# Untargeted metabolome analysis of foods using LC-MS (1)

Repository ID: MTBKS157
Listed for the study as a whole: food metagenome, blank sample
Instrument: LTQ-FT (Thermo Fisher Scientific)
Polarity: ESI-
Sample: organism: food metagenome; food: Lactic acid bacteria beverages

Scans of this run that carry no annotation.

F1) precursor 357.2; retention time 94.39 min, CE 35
#mz	RA
187.0	6
199.1	4
229.2	4
243.0	5
263.4	6
271.3	10
273.4	4
285.2	4
297.3	4
299.3	4
313.3	6
338.7	6
339.3	100
341.3	25

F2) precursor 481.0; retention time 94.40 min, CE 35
#mz	RA
169.0	34
230.8	23
232.2	25
282.2	32
331.1	30
379.4	23
419.8	19
435.4	21
437.6	62
445.4	18
446.4	23
463.3	100
464.1	54
481.4	22

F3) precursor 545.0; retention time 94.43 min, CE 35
#mz	RA
481.0	100
527.4	3

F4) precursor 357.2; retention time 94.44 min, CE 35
#mz	RA
243.2	7
259.3	5
271.3	7
285.3	5
287.2	3
297.4	4
299.3	4
301.3	4
311.3	5
313.3	8
315.3	4
323.3	5
339.3	100
341.3	24

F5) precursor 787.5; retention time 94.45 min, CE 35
#mz	RA
441.3	3
454.3	8
456.2	100
457.3	33
676.7	3
727.5	3
740.6	7
748.6	11
749.6	13
750.8	10
751.6	6
759.9	2
768.8	2
769.5	2

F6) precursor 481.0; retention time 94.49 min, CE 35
#mz	RA
168.9	69
219.1	36
231.0	4
269.2	4
281.1	94
331.1	100
411.3	4
419.6	7
423.3	4
436.9	8
449.4	10
462.3	5
463.4	42
481.3	4

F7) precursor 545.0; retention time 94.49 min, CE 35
#mz	RA
481.1	100
499.4	2
527.4	2

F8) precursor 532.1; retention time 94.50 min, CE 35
#mz	RA
243.0	20
244.0	9
257.9	13
271.0	8
272.0	7
285.9	7
300.2	9
313.1	7
327.2	7
496.3	100
497.2	18
513.5	7
514.3	29
515.3	9

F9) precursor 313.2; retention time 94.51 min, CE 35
#mz	RA
185.1	14
199.6	4
239.2	5
249.3	21
251.3	100
253.2	14
255.1	5
265.1	4
267.4	22
269.3	41
270.2	5
277.0	5
295.3	83
297.2	9

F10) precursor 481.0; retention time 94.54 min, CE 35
#mz	RA
168.9	43
219.1	29
230.9	7
281.1	100
331.1	76
332.1	6
386.3	5
435.1	6
436.6	6
437.3	12
445.3	5
449.4	6
462.6	8
463.3	23

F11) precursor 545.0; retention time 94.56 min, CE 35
#mz	RA
448.5	2
481.1	100
526.2	4
527.2	3

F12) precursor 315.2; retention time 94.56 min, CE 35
#mz	RA
231.0	2
253.3	31
257.4	2
271.1	6
297.3	100
298.2	3

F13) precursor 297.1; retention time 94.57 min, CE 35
#mz	RA
183.0	72
183.9	18
197.1	11
223.0	4
225.3	8
233.3	8
235.4	5
239.4	7
251.3	6
253.3	100
261.8	13
268.9	7
279.3	50
297.5	8

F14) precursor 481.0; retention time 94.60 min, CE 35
#mz	RA
168.9	38
219.1	16
269.0	5
281.1	100
331.1	49
332.1	4
349.4	4
377.5	5
419.1	5
434.3	10
437.4	5
444.4	3
445.1	5
463.2	25

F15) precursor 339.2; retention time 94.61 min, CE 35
#mz	RA
130.0	2
169.9	7
183.0	49
184.0	17
197.1	9
198.2	3
271.4	13
277.5	3
295.3	5
311.1	4
321.3	100
322.3	4
323.2	16
339.2	4

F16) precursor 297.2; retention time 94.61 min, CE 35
#mz	RA
183.0	84
184.1	16
197.0	7
199.2	4
225.2	11
233.2	5
240.2	4
253.3	100
261.6	8
262.2	5
269.3	4
279.2	63
280.1	7
297.2	4

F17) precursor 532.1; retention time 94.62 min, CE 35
#mz	RA
243.0	14
244.0	12
258.0	7
285.0	12
341.1	8
355.1	7
468.3	10
486.4	10
489.6	9
496.3	100
497.2	21
499.7	10
513.8	24
514.4	16

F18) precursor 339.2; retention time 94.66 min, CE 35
#mz	RA
170.0	5
183.0	76
184.0	10
197.1	7
198.2	4
267.1	4
271.3	17
275.2	5
277.5	4
295.3	11
303.1	4
321.2	100
323.4	19
339.3	6

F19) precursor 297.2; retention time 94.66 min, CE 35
#mz	RA
183.0	85
184.0	13
197.0	13
225.3	10
233.3	4
237.3	4
240.2	4
253.2	100
254.2	4
261.0	5
261.9	8
269.4	6
279.3	52
297.4	6

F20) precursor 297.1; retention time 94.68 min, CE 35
#mz	RA
167.2	5
183.1	61
184.0	21
197.0	9
198.0	6
223.1	4
225.3	19
233.2	5
237.2	6
253.3	100
261.8	24
279.2	70
281.3	4
297.2	6

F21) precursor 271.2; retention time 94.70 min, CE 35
#mz	RA
155.1	4
167.0	7
184.9	7
211.4	9
212.9	4
225.3	34
227.1	50
228.0	7
229.4	3
235.0	19
235.9	3
243.7	5
253.2	100
255.2	12

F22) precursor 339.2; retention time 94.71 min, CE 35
#mz	RA
170.1	4
183.0	79
184.0	10
197.1	5
211.2	3
241.0	5
269.2	4
271.2	20
293.2	4
294.6	3
295.3	9
321.3	100
323.2	15
339.2	10

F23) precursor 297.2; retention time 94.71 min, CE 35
#mz	RA
183.1	74
184.1	16
197.0	13
198.3	6
225.2	6
237.3	4
240.1	3
251.3	4
253.3	100
254.7	3
261.9	13
279.2	69
280.4	3
281.5	4

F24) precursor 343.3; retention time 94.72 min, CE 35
#mz	RA
180.9	4
241.2	3
249.2	2
265.2	2
279.5	2
283.2	4
296.8	2
298.7	5
299.3	5
311.4	17
325.3	100
326.5	6
327.5	9
343.5	5

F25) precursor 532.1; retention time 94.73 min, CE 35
#mz	RA
242.7	16
244.0	7
341.3	7
372.2	7
390.2	7
479.9	7
487.9	8
494.1	11
495.3	13
496.3	100
497.2	27
513.4	11
514.2	27
515.2	7

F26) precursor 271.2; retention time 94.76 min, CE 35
#mz	RA
149.0	5
181.0	6
185.2	5
209.1	14
211.3	16
215.1	5
225.4	34
227.1	40
235.2	8
244.7	4
253.1	100
254.2	4
255.1	18
256.1	5

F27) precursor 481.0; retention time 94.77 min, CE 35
#mz	RA
168.9	43
219.0	23
281.1	100
282.0	35
331.0	77
332.0	33
420.5	48
436.5	22
437.4	34
439.1	24
449.5	21
463.3	41
464.4	34
481.3	17

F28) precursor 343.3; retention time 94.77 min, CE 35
#mz	RA
179.0	2
215.2	4
255.3	4
297.1	2
299.0	3
307.3	2
311.2	5
325.3	100
327.3	8

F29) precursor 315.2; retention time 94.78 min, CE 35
#mz	RA
253.2	31
255.3	3
269.2	4
271.2	8
297.3	100
301.1	3

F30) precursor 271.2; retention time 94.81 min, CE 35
#mz	RA
93.1	6
111.1	7
151.1	8
153.0	5
209.3	6
211.1	7
213.0	6
225.2	76
227.2	48
229.2	6
235.1	6
244.1	5
253.1	100
255.0	11

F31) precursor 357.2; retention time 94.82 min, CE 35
#mz	RA
201.0	3
229.2	4
257.3	4
263.2	5
271.3	5
282.7	4
285.2	5
297.1	4
299.4	5
313.2	6
315.4	4
323.4	8
339.2	100
341.3	20

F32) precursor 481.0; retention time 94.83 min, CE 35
#mz	RA
168.9	27
215.1	18
281.1	38
331.0	46
332.1	28
393.6	22
419.4	21
435.1	29
437.4	43
438.4	18
453.1	20
454.5	23
463.3	100
464.9	19

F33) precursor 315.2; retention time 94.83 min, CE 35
#mz	RA
196.7	2
251.1	2
253.4	34
270.8	7
287.3	3
297.4	100
299.3	2

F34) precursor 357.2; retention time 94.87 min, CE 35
#mz	RA
199.0	6
212.9	3
243.1	4
257.2	5
269.3	5
271.3	5
297.1	3
299.3	5
313.2	7
321.5	3
323.2	4
339.3	100
340.7	6
341.4	14

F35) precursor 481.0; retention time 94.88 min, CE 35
#mz	RA
168.9	72
219.1	39
281.0	69
282.0	84
331.1	43
333.6	31
419.4	45
435.4	48
437.7	72
438.9	31
446.2	91
449.5	59
463.4	100
464.2	38

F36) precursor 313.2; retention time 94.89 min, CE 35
#mz	RA
183.0	3
184.0	5
184.9	20
199.2	5
213.4	4
249.2	3
251.3	100
253.2	3
255.4	5
267.3	8
269.3	25
293.2	3
295.3	37
297.2	3

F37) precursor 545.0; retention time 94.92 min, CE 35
#mz	RA
481.0	100
498.8	3
500.2	2
527.1	3

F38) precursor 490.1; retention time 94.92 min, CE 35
#mz	RA
443.5	2
446.4	3
454.2	100
455.1	3
456.6	2
472.0	8
473.3	2

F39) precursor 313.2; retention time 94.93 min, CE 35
#mz	RA
183.3	9
185.0	27
186.1	6
233.7	5
241.2	7
251.3	100
253.6	8
267.3	10
269.2	39
277.2	5
294.6	8
295.3	49
296.9	6
299.0	7

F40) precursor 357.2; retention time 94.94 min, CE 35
#mz	RA
199.1	3
215.1	5
229.1	5
243.2	5
257.1	5
259.2	4
273.1	4
297.3	5
312.7	3
313.3	4
315.5	4
321.3	4
339.3	100
341.3	24

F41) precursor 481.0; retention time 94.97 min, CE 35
#mz	RA
169.0	37
218.9	23
281.0	100
282.0	4
331.1	72
367.1	4
434.2	11
435.5	4
436.5	4
445.3	6
449.0	4
462.3	8
463.3	14
481.2	5

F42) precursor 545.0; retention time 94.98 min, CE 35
#mz	RA
481.1	100
498.2	2
499.1	4
508.3	3
526.5	3

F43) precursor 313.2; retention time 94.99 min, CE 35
#mz	RA
183.2	7
185.1	15
211.2	4
239.2	6
249.2	4
251.3	100
253.3	10
267.3	10
269.3	21
277.1	4
285.2	5
295.1	43
296.9	7
313.1	5

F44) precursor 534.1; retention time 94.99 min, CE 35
#mz	RA
242.8	11
243.9	19
244.8	15
258.0	11
260.0	24
371.2	11
483.2	11
496.3	53
497.3	36
498.4	100
499.4	50
515.5	28
516.3	37
517.5	32

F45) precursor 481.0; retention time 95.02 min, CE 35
#mz	RA
169.0	39
219.0	25
281.1	100
282.0	5
297.2	4
331.1	61
364.7	7
408.0	4
409.5	5
419.5	7
437.4	16
462.7	15
463.3	18
481.3	5

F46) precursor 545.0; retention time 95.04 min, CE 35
#mz	RA
481.1	100
526.4	2
527.5	4

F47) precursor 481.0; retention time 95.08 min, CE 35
#mz	RA
169.0	50
219.0	38
230.8	7
281.0	99
331.0	100
332.0	11
394.2	6
419.4	6
431.0	6
436.2	11
437.3	15
443.0	10
463.1	50
463.8	6

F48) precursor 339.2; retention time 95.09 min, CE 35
#mz	RA
169.9	7
183.0	76
184.0	13
197.1	5
198.1	5
211.2	4
245.3	5
268.1	4
271.2	16
295.2	5
311.3	5
321.3	100
323.2	15
339.4	7

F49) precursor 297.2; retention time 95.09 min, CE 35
#mz	RA
183.1	69
184.0	18
185.1	6
197.0	10
198.1	5
212.2	5
225.2	9
237.2	7
253.2	100
262.0	9
269.2	5
279.3	52
281.1	5
297.2	17

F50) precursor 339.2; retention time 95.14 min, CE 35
#mz	RA
183.0	63
184.0	13
197.0	8
198.0	7
225.1	5
266.9	5
271.3	18
275.4	10
281.1	5
295.3	15
311.2	5
321.3	100
323.4	21
339.2	5

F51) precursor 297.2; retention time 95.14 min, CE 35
#mz	RA
183.0	66
184.0	13
197.1	6
211.2	6
225.5	7
237.3	6
239.2	6
253.3	100
254.3	5
262.0	10
269.2	6
279.2	56
281.4	5
297.2	7

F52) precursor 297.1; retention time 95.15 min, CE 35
#mz	RA
169.9	5
183.0	87
184.2	17
197.1	7
198.1	7
212.0	6
225.3	16
237.4	6
251.2	7
253.2	100
254.2	4
262.0	5
279.2	52
297.2	12

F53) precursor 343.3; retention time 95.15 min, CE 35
#mz	RA
216.2	2
281.4	3
283.2	2
299.5	4
307.6	2
311.4	8
325.3	100
327.4	8

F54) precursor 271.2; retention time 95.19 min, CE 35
#mz	RA
177.2	9
197.2	7
201.8	4
209.2	13
211.3	14
213.3	6
225.3	59
227.2	42
235.0	21
239.3	8
241.0	6
253.2	100
255.3	23
255.9	5

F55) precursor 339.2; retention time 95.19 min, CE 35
#mz	RA
170.0	8
182.9	72
184.0	15
197.1	9
198.1	4
239.2	4
267.4	5
271.3	27
275.2	5
295.1	11
311.4	5
321.2	100
323.3	15
339.5	7

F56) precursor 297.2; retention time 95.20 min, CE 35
#mz	RA
183.0	97
184.0	11
197.0	10
198.1	7
199.1	5
225.2	8
233.2	8
239.2	4
251.1	4
253.3	100
262.0	5
269.2	6
279.3	42
297.3	15

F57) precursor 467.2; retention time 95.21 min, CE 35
#mz	RA
213.0	2
423.4	3
449.3	100
450.3	34
451.4	4
452.4	2

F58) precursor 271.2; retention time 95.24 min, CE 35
#mz	RA
165.3	7
177.0	8
181.0	12
197.2	6
209.2	9
211.4	9
213.5	5
225.2	48
227.1	38
235.2	8
251.2	5
253.2	100
255.2	6
271.0	5

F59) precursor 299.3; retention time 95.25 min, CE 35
#mz	RA
141.1	4
185.0	4
199.2	3
225.5	5
227.3	5
237.4	5
253.3	53
254.3	9
255.1	14
263.3	14
264.0	7
281.3	100
282.3	7
283.1	5

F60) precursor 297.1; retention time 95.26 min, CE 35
#mz	RA
183.1	73
184.0	9
185.0	3
196.9	7
199.2	4
212.1	3
225.1	8
233.2	3
237.3	3
253.2	100
261.9	6
279.2	46
281.1	3
297.3	11

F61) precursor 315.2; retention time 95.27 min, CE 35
#mz	RA
183.2	2
215.4	2
225.6	3
253.2	37
255.3	3
259.9	3
269.3	4
271.2	3
273.1	3
278.8	5
283.5	3
287.1	2
295.0	4
297.3	100

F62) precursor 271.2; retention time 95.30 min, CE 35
#mz	RA
127.0	4
151.0	6
172.9	9
185.3	5
200.7	10
209.2	5
211.1	16
213.3	6
225.1	42
227.2	15
235.0	9
250.9	8
253.2	100
255.3	19

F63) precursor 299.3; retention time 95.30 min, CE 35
#mz	RA
141.1	11
185.0	5
219.1	2
225.3	2
237.2	3
239.3	4
253.4	40
254.4	9
255.3	17
263.0	7
279.3	3
281.3	100
282.3	8
283.1	6

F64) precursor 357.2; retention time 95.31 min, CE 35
#mz	RA
171.0	2
199.3	3
201.1	2
215.2	3
227.0	2
231.2	3
271.2	3
285.2	5
297.5	3
299.3	4
313.4	3
323.3	3
339.3	100
341.4	14

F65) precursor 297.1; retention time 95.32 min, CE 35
#mz	RA
167.1	4
183.0	59
183.9	14
185.1	5
197.1	5
198.0	4
225.1	7
237.4	4
251.0	5
253.3	100
262.0	11
278.3	4
279.2	51
281.1	5

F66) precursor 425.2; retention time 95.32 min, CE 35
#mz	RA
147.1	8
259.2	11
327.3	7
339.5	12
355.5	7
363.4	64
365.2	8
367.3	9
379.4	29
381.3	13
383.2	19
389.4	14
406.9	49
407.5	100

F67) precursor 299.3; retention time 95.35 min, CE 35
#mz	RA
141.1	5
185.1	7
225.2	4
227.2	6
237.3	7
253.3	56
254.4	14
255.2	11
262.0	6
263.2	8
264.0	6
280.7	10
281.3	100
282.2	8

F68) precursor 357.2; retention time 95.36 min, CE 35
#mz	RA
171.0	6
185.2	4
199.1	4
243.2	4
255.2	3
257.2	7
263.2	4
271.3	5
285.3	7
297.3	7
313.3	4
323.3	8
339.3	100
341.3	19

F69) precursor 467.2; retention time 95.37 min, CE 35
#mz	RA
405.6	2
449.3	100
450.3	27
451.5	7

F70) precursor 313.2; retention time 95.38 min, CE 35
#mz	RA
185.1	29
185.9	5
199.1	8
213.3	8
216.9	6
239.3	21
251.3	69
253.2	6
267.2	23
269.3	49
277.2	10
295.2	100
297.4	6
300.1	10

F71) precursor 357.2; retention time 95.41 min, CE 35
#mz	RA
199.0	3
215.1	5
229.4	5
243.0	5
263.4	3
271.3	3
285.3	9
297.2	3
299.3	3
313.3	4
315.4	4
323.3	4
339.3	100
341.2	18

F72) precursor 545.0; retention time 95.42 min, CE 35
#mz	RA
397.3	3
449.2	4
481.1	100
499.4	3
500.4	3
509.2	2
526.6	7
527.2	6

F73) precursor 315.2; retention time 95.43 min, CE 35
#mz	RA
93.0	3
129.1	3
204.9	3
227.4	3
230.2	4
241.2	3
251.3	9
253.4	48
255.4	11
269.3	4
271.2	20
279.9	3
297.3	100
301.0	16

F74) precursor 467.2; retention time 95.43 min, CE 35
#mz	RA
449.3	100
450.4	30
451.5	5

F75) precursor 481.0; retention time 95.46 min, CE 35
#mz	RA
169.0	74
219.1	30
227.0	24
281.1	100
331.1	92
401.4	18
419.6	20
422.3	18
434.3	36
435.3	39
437.2	37
449.3	34
453.5	19
463.5	66

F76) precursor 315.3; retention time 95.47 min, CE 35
#mz	RA
199.4	3
215.4	4
225.4	5
241.4	4
253.2	55
255.3	3
260.1	3
267.6	4
268.8	8
269.6	3
271.2	6
271.9	5
297.2	100
299.2	3

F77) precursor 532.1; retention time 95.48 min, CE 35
#mz	RA
242.8	12
244.0	13
285.0	17
298.8	8
355.0	5
425.2	4
453.1	4
481.1	5
485.8	6
495.0	11
496.2	100
497.3	31
513.5	18
514.2	31

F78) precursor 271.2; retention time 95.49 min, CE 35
#mz	RA
93.1	16
94.0	12
141.9	15
183.0	11
196.0	31
209.1	19
212.0	27
226.2	41
228.1	86
228.9	18
236.3	36
254.3	100
255.0	22
256.3	24

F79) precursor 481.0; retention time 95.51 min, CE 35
#mz	RA
169.0	89
218.9	24
231.0	11
281.1	100
283.5	13
331.0	57
373.6	15
404.4	13
419.4	10
423.5	11
437.4	32
445.3	14
449.4	15
463.4	81

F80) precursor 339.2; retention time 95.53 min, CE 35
#mz	RA
170.0	6
183.0	60
184.0	10
197.0	10
239.0	8
271.3	19
275.2	7
295.3	9
296.3	5
319.3	3
321.2	100
322.3	5
323.3	11
339.3	5

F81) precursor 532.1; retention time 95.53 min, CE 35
#mz	RA
242.9	21
244.0	14
257.9	8
285.0	12
298.9	7
355.0	8
473.0	6
494.3	7
495.4	10
496.3	100
497.3	22
513.5	7
514.2	20
515.4	7

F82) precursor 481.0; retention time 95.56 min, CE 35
#mz	RA
169.0	69
219.1	34
231.0	20
281.1	86
331.1	95
361.3	18
420.4	15
434.9	16
436.9	25
443.1	24
444.2	24
449.4	27
462.3	94
463.3	100

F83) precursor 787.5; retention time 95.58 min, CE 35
#mz	RA
441.0	7
454.3	21
455.2	13
456.3	100
457.2	31
659.0	3
740.8	2
741.8	3
742.8	3
748.6	3
749.6	7
750.6	7
751.5	5
769.4	15

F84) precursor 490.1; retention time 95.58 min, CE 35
#mz	RA
323.2	4
325.5	5
327.9	4
394.0	4
400.3	3
443.5	7
444.4	4
445.2	4
454.3	100
455.3	3
458.5	3
471.7	11
472.5	5
473.4	5

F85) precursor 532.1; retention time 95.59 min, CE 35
#mz	RA
242.9	21
243.9	15
258.0	12
285.0	10
299.1	7
355.2	10
397.2	5
436.3	5
494.2	6
495.4	6
496.2	100
497.3	34
513.6	5
514.4	24

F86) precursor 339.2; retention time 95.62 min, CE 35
#mz	RA
169.9	8
183.0	72
184.0	13
197.0	12
239.2	4
243.0	5
267.2	4
271.4	26
277.3	5
295.3	4
311.4	5
321.3	100
322.1	9
323.3	19

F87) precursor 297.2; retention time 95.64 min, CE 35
#mz	RA
183.0	51
183.9	15
185.2	2
197.0	6
198.0	4
225.2	8
233.3	4
251.4	2
253.2	100
255.1	4
262.0	13
279.3	51
280.1	3
297.2	4

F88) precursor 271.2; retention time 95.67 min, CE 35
#mz	RA
89.0	49
191.2	14
197.1	24
199.2	33
209.3	24
211.1	9
213.1	8
225.2	100
227.0	67
239.4	18
243.0	8
251.3	9
253.2	82
255.1	24

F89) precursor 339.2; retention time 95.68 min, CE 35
#mz	RA
183.0	72
183.9	5
197.0	6
198.0	3
225.3	3
265.2	2
271.2	14
275.2	6
281.2	3
295.4	12
311.3	7
321.3	100
323.3	9
339.3	7

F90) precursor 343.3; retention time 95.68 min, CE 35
#mz	RA
249.0	2
299.2	5
311.4	10
325.3	100
326.1	2
327.3	10
343.4	4

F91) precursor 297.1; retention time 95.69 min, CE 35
#mz	RA
183.0	65
184.0	12
185.0	2
197.1	8
207.3	3
213.3	3
225.4	6
233.2	5
253.2	100
261.8	23
279.2	80
281.1	5
297.3	4
